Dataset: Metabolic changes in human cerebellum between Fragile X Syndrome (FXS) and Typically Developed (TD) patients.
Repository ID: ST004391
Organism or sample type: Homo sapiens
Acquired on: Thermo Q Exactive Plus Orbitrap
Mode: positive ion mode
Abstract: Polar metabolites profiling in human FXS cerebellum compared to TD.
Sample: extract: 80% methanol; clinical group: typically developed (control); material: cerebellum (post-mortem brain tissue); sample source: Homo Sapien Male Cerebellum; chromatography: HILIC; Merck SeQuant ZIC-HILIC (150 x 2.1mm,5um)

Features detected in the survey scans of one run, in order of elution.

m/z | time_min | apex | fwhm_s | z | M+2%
272.185 | 2.10 | 1.2e5 | 9 | - | -
143.082 | 2.10 | 1.2e5 | 9 | - | -
366.212 | 2.10 | 1.1e5 | 9 | - | -
502.293 | 2.10 | 8.8e4 | 9 | - | -
192.138 | 2.10 | 6.2e4 | 16 | - | -
404.206 | 2.10 | 6.1e4 | 9 | - | -
273.254 | 2.10 | 5.0e4 | 13 | - | -
639.244 | 2.10 | 5.0e4 | 6 | - | -
618.361 | 2.10 | 4.8e4 | 9 | - | -
348.238 | 2.10 | 4.0e4 | 7 | - | -
153.139 | 2.10 | 3.8e4 | 15 | - | -
186.185 | 2.10 | 3.5e4 | 15 | - | -
253.180 | 2.10 | 3.2e4 | 9 | - | -
309.227 | 2.13 | 2.2e5 | 9 | - | -
480.308 | 2.13 | 2.0e5 | 10 | 1 | -
518.170 | 2.13 | 2.0e5 | 9 | - | -
331.205 | 2.13 | 1.4e5 | 7 | - | -
174.131 | 2.13 | 1.2e5 | 7 | - | -
568.340 | 2.13 | 9.7e4 | 12 | 1 | -
214.180 | 2.13 | 7.8e4 | 12 | - | -
326.254 | 2.13 | 7.7e4 | 6 | - | -
464.313 | 2.13 | 6.8e4 | 10 | - | -
573.303 | 2.13 | 6.5e4 | 12 | - | -
109.101 | 2.13 | 5.7e4 | 31 | - | -
332.207 | 2.13 | 5.7e4 | 15 | - | -
258.116 | 2.13 | 4.9e4 | 10 | - | -
74.099 | 2.13 | 4.6e4 | 37 | - | -
623.316 | 2.13 | 4.5e4 | 6 | - | -
121.101 | 2.13 | 4.1e4 | 16 | - | -
134.081 | 2.13 | 3.7e4 | 59 | - | -
358.368 | 2.13 | 3.6e4 | 10 | - | -
197.154 | 2.13 | 3.1e4 | 10 | - | -
290.196 | 2.13 | 3.1e4 | 10 | - | -
581.308 | 2.13 | 2.9e4 | 7 | - | -
320.207 | 2.13 | 2.8e4 | 7 | - | -
211.133 | 2.13 | 2.6e4 | 12 | - | -
274.165 | 2.13 | 2.6e4 | 9 | - | -
438.298 | 2.15 | 2.1e5 | 10 | 1 | -
555.293 | 2.15 | 7.4e4 | 10 | - | -
212.118 | 2.15 | 4.8e4 | 44 | - | -
402.358 | 2.15 | 4.2e4 | 20 | - | -
161.096 | 2.15 | 3.9e4 | 135 | - | -
217.107 | 2.15 | 3.2e4 | 6 | - | -
204.105 | 2.18 | 3.3e5 | 7 | - | -
251.185 | 2.18 | 2.8e5 | 9 | - | -
544.340 | 2.18 | 1.7e5 | 10 | 1 | -
454.293 | 2.18 | 1.5e5 | 10 | 1 | 19
123.081 | 2.18 | 9.2e4 | 18 | - | -
386.274 | 2.18 | 7.5e4 | 6 | - | -
400.305 | 2.18 | 6.6e4 | 19 | - | -
342.248 | 2.18 | 6.0e4 | 9 | - | -
97.065 | 2.18 | 5.8e4 | 22 | - | -
430.280 | 2.18 | 5.7e4 | 15 | - | -
184.073 | 2.18 | 5.5e4 | 20 | - | -
317.189 | 2.18 | 5.3e4 | 6 | - | -
426.270 | 2.18 | 4.7e4 | 6 | - | -
149.060 | 2.18 | 4.5e4 | 9 | - | -
200.165 | 2.18 | 4.5e4 | 16 | - | -
258.206 | 2.18 | 4.0e4 | 15 | - | -
155.107 | 2.18 | 3.6e4 | 20 | - | -
454.279 | 2.18 | 3.1e4 | 15 | - | -
258.279 | 2.20 | 1.7e5 | 13 | - | -
544.119 | 2.20 | 8.8e4 | 7 | - | -
306.191 | 2.20 | 6.8e4 | 7 | - | -
440.314 | 2.20 | 5.8e4 | 9 | - | -
139.112 | 2.20 | 3.7e4 | 16 | - | -
141.091 | 2.20 | 3.3e4 | 18 | - | -
352.233 | 2.23 | 1.8e5 | 9 | - | -
494.324 | 2.23 | 1.6e5 | 10 | 1 | -
281.196 | 2.23 | 7.3e4 | 6 | - | -
520.338 | 2.23 | 7.2e4 | 13 | - | -
372.259 | 2.23 | 7.1e4 | 9 | - | -
313.155 | 2.23 | 4.2e4 | 7 | - | -
294.191 | 2.23 | 3.9e4 | 6 | - | -
508.340 | 2.23 | 2.7e4 | 7 | - | -
328.233 | 2.25 | 1.1e5 | 7 | - | -
371.326 | 2.25 | 8.1e4 | 12 | - | -
237.170 | 2.25 | 6.8e4 | 7 | - | -
416.300 | 2.25 | 6.7e4 | 16 | - | -
216.196 | 2.25 | 6.4e4 | 7 | - | -
272.258 | 2.25 | 6.3e4 | 18 | - | -
212.105 | 2.25 | 5.0e4 | 18 | - | -
360.202 | 2.25 | 4.8e4 | 7 | - | -
336.238 | 2.25 | 4.4e4 | 7 | - | -
311.206 | 2.25 | 4.3e4 | 6 | - | -
206.083 | 2.25 | 3.7e4 | 9 | - | -
759.222 | 2.25 | 3.6e4 | 28 | - | -
336.311 | 2.25 | 3.6e4 | 15 | - | -
279.137 | 2.27 | 2.2e5 | 7 | - | -
476.307 | 2.27 | 1.8e5 | 9 | - | -
468.308 | 2.27 | 1.4e5 | 9 | - | -
230.248 | 2.27 | 8.9e4 | 12 | - | -
421.247 | 2.27 | 8.3e4 | 6 | - | -
185.201 | 2.27 | 4.9e4 | 25 | - | -
376.189 | 2.27 | 4.9e4 | 6 | - | -
287.081 | 2.27 | 4.6e4 | 10 | - | -
440.300 | 2.27 | 4.2e4 | 16 | - | -
909.865 | 2.27 | 2.9e4 | 15 | - | -
853.804 | 2.27 | 2.8e4 | 10 | - | -
113.104 | 2.27 | 2.7e4 | 12 | - | -
